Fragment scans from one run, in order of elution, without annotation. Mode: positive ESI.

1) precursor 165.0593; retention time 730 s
84.9596  100
91.9392  3
102.9701  15
104.9481  15
104.9635  4
105.9650  3
106.9637  14
116.9857  7
120.0199  16
120.9806  5
121.0163  8
134.9963  7
138.0303  4
152.9693  3

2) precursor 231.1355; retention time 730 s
60.0808  11
84.9599  38
154.9957  8
157.0948  8
168.9756  8
169.0104  11
173.0035  9
174.1259  19
184.8886  10
184.9534  8
185.0053  20
187.0194  24
198.9836  36
199.0191  41
199.1071  31
202.9630  16
203.0158  48
211.0590  7
217.0342  100
219.8147  8

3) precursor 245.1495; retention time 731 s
55.9345  1
84.9594  3
157.0972  10
167.9190  2
168.9278  1
168.9759  1
180.9002  1
183.9118  24
185.9278  3
186.9354  1
189.0482  6
198.9839  4
199.0230  2
199.9428  7
201.0299  1
201.9223  13
203.9374  6
204.0708  3
212.9465  2
213.0407  2
213.9582  9
217.0329  2
217.9535  15
219.9315  3
230.9554  2
231.0486  4
231.9693  9
245.1502  100

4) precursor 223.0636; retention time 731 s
56.9647  1
73.0471  3
84.9593  3
90.9483  1
91.0574  2
121.1625  1
127.9581  2
145.9663  4
149.0229  3
149.9627  1
159.9821  2
163.0277  4
163.9770  4
167.9694  2
177.9677  5
191.0238  2
191.1038  2
207.0315  18
209.0111  17
210.0147  1
223.0626  100

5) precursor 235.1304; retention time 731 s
56.9651  2
57.0695  1
84.9592  3
90.9761  2
100.9909  6
116.0524  1
119.0010  4
137.0105  1
145.0171  6
159.1163  1
163.0277  16
172.1135  3
179.1067  2
181.0381  1
189.0097  2
189.0438  15
203.9630  1
206.9264  2
207.0107  2
207.0538  37
208.0548  2
221.0706  2
225.0639  2
235.1284  100

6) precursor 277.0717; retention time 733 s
70.0654  2
84.9593  4
88.0751  4
89.0785  3
90.0791  2
108.0902  2
165.0474  5
231.0543  5
245.0690  2
248.9351  4
259.2720  5
262.9279  6
262.9846  2
277.0737  100

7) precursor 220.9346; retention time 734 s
84.9597  29
90.9766  100
106.0865  31
160.9230  3
175.0285  9
192.9832  15
203.0639  6
207.0079  5
207.0551  3

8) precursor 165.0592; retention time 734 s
84.9596  100
91.9392  4
102.9701  15
104.9480  16
104.9634  4
105.9646  4
106.9637  16
116.9858  7
119.0189  3
120.0199  18
120.9807  6
121.0163  9
134.9964  8
138.0304  4
152.9690  4

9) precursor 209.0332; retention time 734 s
84.9596  100
98.9867  4
100.9581  4
102.9700  13
144.9850  8
162.9960  23
177.0074  5

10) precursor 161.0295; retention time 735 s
96.9375  14
97.0037  4
113.0189  15
114.9485  9
115.0145  100
119.0168  7
127.0345  44
129.0301  98
132.9585  16
133.0249  19
146.9725  14
147.0153  9
147.0409  13
159.0137  4

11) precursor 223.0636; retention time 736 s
73.0464  4
84.9595  2
89.9404  2
91.0559  2
105.9351  2
127.9551  2
145.0169  2
145.9658  4
149.0240  3
149.9588  2
159.9821  3
163.0275  2
163.9767  2
176.9933  1
177.9675  4
190.9956  3
207.0319  32
208.0359  3
209.0109  19
210.0132  2
223.0629  100

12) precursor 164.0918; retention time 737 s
56.9424  12
68.9821  13
72.9371  21
74.9527  20
86.9526  9
86.9927  11
87.9715  12
88.9683  39
90.9476  24
99.9350  53
101.0082  29
102.9475  9
103.9665  5
104.9632  100
105.0032  6
105.9346  13
117.9457  50
118.9425  16
118.9792  6
119.0188  79
122.9737  16
131.9614  18
132.9582  30
133.0344  5
135.9564  11
137.0290  10
149.9725  12
150.9686  24

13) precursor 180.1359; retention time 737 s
84.9595  100
102.9700  16
116.9856  9
120.9806  4
134.9962  10

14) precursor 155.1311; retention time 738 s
60.0810  17
90.9030  5
95.0083  7
99.0033  10
106.9435  16
108.9590  17
113.0189  100
122.9744  4
123.0031  9
127.0345  11
140.9410  3
141.0136  54

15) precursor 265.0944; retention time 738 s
57.0701  5
84.9599  6
127.1113  4
130.9998  6
158.9953  10
173.0111  5
174.9897  10
177.0054  13
183.0683  5
189.0053  13
201.0418  17
201.0805  17
202.9852  5
205.1114  6
219.0349  3
219.0891  100
220.9945  11
223.1241  5
232.9271  8
232.9949  4
233.1064  13
236.9587  3
237.0973  35
250.9379  3
251.0060  5

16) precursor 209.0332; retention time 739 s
84.9596  100
98.9863  5
100.9581  3
102.9702  14
120.9805  4
144.9851  8
162.9955  24
177.0077  5
181.0042  3

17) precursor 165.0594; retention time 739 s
70.9801  3
84.9596  100
91.9391  4
102.0092  3
102.9701  15
104.9483  16
104.9635  3
105.9648  4
106.9637  16
116.9857  7
120.0199  18
120.9806  5
121.0164  9
134.9963  8
138.0303  4
152.9700  4

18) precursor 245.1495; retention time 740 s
157.0969  5
171.0915  8
183.9119  12
189.0479  100
190.0513  4
199.9429  4
201.9220  6
203.0630  7
204.0712  42
213.9585  4
217.9542  8
231.9696  4
236.0608  4
245.1525  35

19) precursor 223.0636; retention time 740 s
73.0466  4
80.1162  1
84.9606  3
127.9558  2
145.9675  4
149.0239  3
163.0273  3
163.9783  3
176.9895  2
177.9681  4
191.1064  2
192.9838  2
207.0319  21
207.0770  2
209.0110  17
210.0156  2
223.0627  100

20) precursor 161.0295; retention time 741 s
96.9377  14
97.0040  4
113.0187  14
114.9483  8
115.0146  100
119.0167  6
127.0346  46
129.0302  100
132.9586  13
133.0250  18
146.9725  13
147.0156  9
147.0407  11
159.0136  5

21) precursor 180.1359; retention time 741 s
84.9597  100
102.9702  16
116.9858  9
120.9808  5
134.9964  11

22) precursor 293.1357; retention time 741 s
84.9598  41
88.0218  14
165.0488  12
173.9026  10
174.9005  15
191.9144  16
192.9123  10
201.0831  8
219.0909  53
219.9083  11
220.9055  14
230.8929  11
233.1097  12
235.8941  8
237.1007  20
237.9169  14
247.0868  12
247.9040  39
248.8999  53
261.1506  20
261.9115  12
265.0983  8
265.9138  34
266.0828  8
266.9113  25
275.1613  8
279.9207  37
293.1372  100

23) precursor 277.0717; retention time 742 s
61.0902  1
84.9590  2
149.0261  1
165.0469  1
199.1428  1
231.0533  2
248.9360  2
262.9300  2
277.0714  100

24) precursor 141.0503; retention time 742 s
82.9468  4
95.0084  9
96.9622  9
97.0397  4
99.0032  4
113.0187  78
123.0544  5
127.0344  100

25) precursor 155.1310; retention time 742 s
60.0809  16
80.9925  4
90.9032  3
95.0083  7
99.0031  10
106.9433  16
108.9588  17
113.0188  100
122.9742  4
123.0032  10
127.0344  11
141.0134  57

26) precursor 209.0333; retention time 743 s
84.9596  100
98.9865  4
100.9583  3
102.9701  15
120.9806  3
144.9897  7
162.9927  24
177.0083  5
181.0041  3

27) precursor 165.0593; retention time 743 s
84.9596  100
91.9394  4
102.9702  14
104.9483  16
104.9635  3
105.9649  4
106.9637  16
116.9857  7
119.0189  3
120.0199  18
120.9806  5
121.0164  9
134.9962  7
138.0304  4
152.9690  4

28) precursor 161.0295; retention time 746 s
96.9374  15
97.0041  4
113.0187  14
114.9483  9
115.0144  100
119.0165  6
119.9503  3
127.0345  42
129.0301  95
132.9585  13
133.0248  18
146.9724  12
147.0157  7
147.0408  11
159.0126  5

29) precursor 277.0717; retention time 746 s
57.0699  2
84.9596  2
171.1385  12
231.0545  2
248.9343  2
249.9343  1
262.9290  3
262.9879  2
277.0709  100

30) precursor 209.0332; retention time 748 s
84.9596  100
98.9865  4
100.9582  3
102.9700  14
120.9805  3
144.9894  7
162.9957  25
177.0077  5
181.0045  4

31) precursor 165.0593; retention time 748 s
70.9802  3
84.9596  100
91.9390  4
102.0094  3
102.9702  14
104.9483  18
104.9635  3
105.9647  4
106.9637  17
116.9858  7
120.0200  19
120.9808  6
121.0164  9
122.9587  3
134.9964  8
138.0306  5
152.9699  4

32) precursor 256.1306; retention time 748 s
57.0699  3
84.9595  9
168.9239  3
185.9239  3
186.9324  3
192.9432  2
196.9196  13
199.0954  2
200.0978  4
200.9176  3
203.9366  5
210.9507  12
214.9305  9
216.9112  2
224.0636  16
224.9154  3
224.9605  2
225.0470  5
226.0426  24
227.0346  5
228.0211  8
228.9552  4
228.9995  3
241.9463  5
242.0376  6
242.9288  21
243.0200  3
256.1290  100

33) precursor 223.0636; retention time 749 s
73.0468  3
84.9596  3
90.9482  1
91.0566  2
97.9057  1
127.9557  2
145.9662  5
149.0230  2
149.9612  2
159.9554  2
159.9824  2
163.0267  3
163.1185  1
163.9763  3
177.9649  3
177.9963  2
191.0258  2
191.1793  2
207.0316  17
209.0105  14
217.1104  2
223.0629  100

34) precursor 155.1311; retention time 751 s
60.0809  17
80.9928  4
90.9032  3
95.0082  7
99.0032  10
106.9434  17
108.9589  16
113.0188  100
122.9745  4
123.0031  10
127.0345  11
141.0135  54

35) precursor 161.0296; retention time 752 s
96.9376  13
97.0035  3
113.0188  15
114.9484  9
115.0146  100
119.0165  6
127.0346  45
129.0302  99
132.9584  15
133.0250  19
146.9729  13
147.0153  10
147.0407  13
159.0133  4

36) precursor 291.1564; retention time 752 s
56.9650  22
71.9513  5
72.9591  4
84.9598  8
176.0817  7
195.0692  4
213.0799  31
227.0952  4
231.0905  100
232.0913  6
243.2484  6
245.1085  13
248.9394  4
249.1014  23
259.1150  4
261.8862  4
263.1130  5
277.9191  4
291.1536  79

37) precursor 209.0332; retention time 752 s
84.9596  100
98.9864  4
100.9585  3
102.9701  15
120.9806  4
144.9851  7
162.9921  25
177.0081  6
181.0041  4

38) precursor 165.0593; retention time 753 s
70.9802  4
84.9596  100
91.9392  4
102.0093  3
102.9701  13
104.9481  17
104.9634  4
105.9647  4
106.9637  17
116.9857  7
119.0190  3
120.0199  19
120.9807  5
121.0164  10
134.9962  7
138.0305  4
152.9695  4

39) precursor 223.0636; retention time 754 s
73.0472  2
84.9593  4
91.0571  2
127.9556  2
145.9662  7
149.0231  4
149.9624  1
159.9820  2
163.0279  4
163.9762  5
177.9652  4
177.9963  2
191.0242  2
191.1051  2
192.9829  2
205.1616  2
207.0315  17
208.0354  2
209.0109  14
210.0145  3
211.0316  2
223.0627  100

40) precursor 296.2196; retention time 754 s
144.0008  3
144.9973  15
237.1027  3
264.1931  100
265.1960  6
283.1027  6
296.2162  68

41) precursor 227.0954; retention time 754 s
56.9650  25
71.9521  6
72.9594  4
84.9598  8
90.9766  27
130.9062  4
134.9581  5
158.9641  3
180.9665  4
195.0670  11
213.0797  100
214.0828  4
227.0945  11

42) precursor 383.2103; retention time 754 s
56.9651  27
71.9518  6
72.9595  6
121.0623  4
123.0415  3
137.0569  4
195.0683  9
201.0817  5
213.0797  71
227.0949  8
231.0903  100
245.1060  11
249.1003  18
351.1856  21
369.1950  21
383.2150  6

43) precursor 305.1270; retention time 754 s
55.9347  15
56.9650  16
71.9295  5
72.9370  12
84.9597  31
90.9477  15
102.9484  4
102.9702  4
104.9633  11
108.9585  3
118.9793  7
128.9633  6
136.9894  6
151.9773  5
195.0689  14
198.0702  11
213.0796  88
227.0961  9
231.0902  100
232.0936  4
241.0742  28
245.1069  10
249.1005  14
259.0844  38
260.0741  7
273.0990  7
274.0880  4
277.0946  4

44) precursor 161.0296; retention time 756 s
96.9376  13
97.0038  4
113.0188  15
114.9486  9
115.0146  100
119.0163  5
127.0345  41
129.0302  94
132.9585  12
133.0248  18
146.9727  12
147.0152  8
147.0408  12
159.0119  5

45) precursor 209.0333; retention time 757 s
84.9596  100
98.9863  4
102.9702  16
120.9803  4
144.9847  8
162.9952  27
177.0074  6
181.0036  3

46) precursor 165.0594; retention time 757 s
70.9801  3
84.9596  100
91.9392  4
102.0094  4
102.9702  14
104.9484  19
104.9633  4
105.9648  4
106.9637  18
116.9858  7
119.0190  4
120.0200  22
120.9806  5
121.0165  11
122.9580  3
134.9964  7
138.0303  5
152.9687  4

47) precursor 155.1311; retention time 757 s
60.0809  20
80.9928  3
90.9033  3
95.0081  6
99.0033  11
106.9435  18
108.9591  18
113.0188  100
122.9750  4
123.0031  8
127.0345  11
140.9405  3
141.0135  55

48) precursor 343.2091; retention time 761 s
84.9596  57
102.9702  5
149.0591  11
223.0280  4
241.0374  16
259.0489  5
279.0530  9
297.0642  67
297.8705  4
298.0689  5
311.0711  10
311.1490  3
315.0740  12
315.8848  9
329.9023  3
343.2097  100

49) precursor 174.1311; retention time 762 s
57.0701  2
81.9449  1
82.9418  1
84.9436  2
88.0215  2
96.9623  1
98.9594  19
114.9637  3
116.9667  3
117.9659  3
118.0678  8
118.9630  2
122.0092  1
130.9817  2
131.9820  4
132.0815  10
132.9790  2
142.9494  3
145.0883  1
145.9980  3
146.9938  2
157.9988  3
159.0155  5
159.1046  2
160.0140  39
160.9616  5
161.0100  20
174.1291  100

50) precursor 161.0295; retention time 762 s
96.9375  14
97.0042  5
113.0189  15
114.9483  9
115.0146  100
119.0168  6
127.0346  42
129.0302  95
132.9583  12
133.0250  17
146.9728  11
147.0153  8
147.0405  10
159.0128  4

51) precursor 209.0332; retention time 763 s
84.9596  100
98.9863  4
102.9702  14
120.9806  3
144.9848  7
162.9953  24
177.0082  5
181.0043  3

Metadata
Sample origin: Mus musculus
MS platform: Q Exactive HF
Material: pancreatic islets
Project: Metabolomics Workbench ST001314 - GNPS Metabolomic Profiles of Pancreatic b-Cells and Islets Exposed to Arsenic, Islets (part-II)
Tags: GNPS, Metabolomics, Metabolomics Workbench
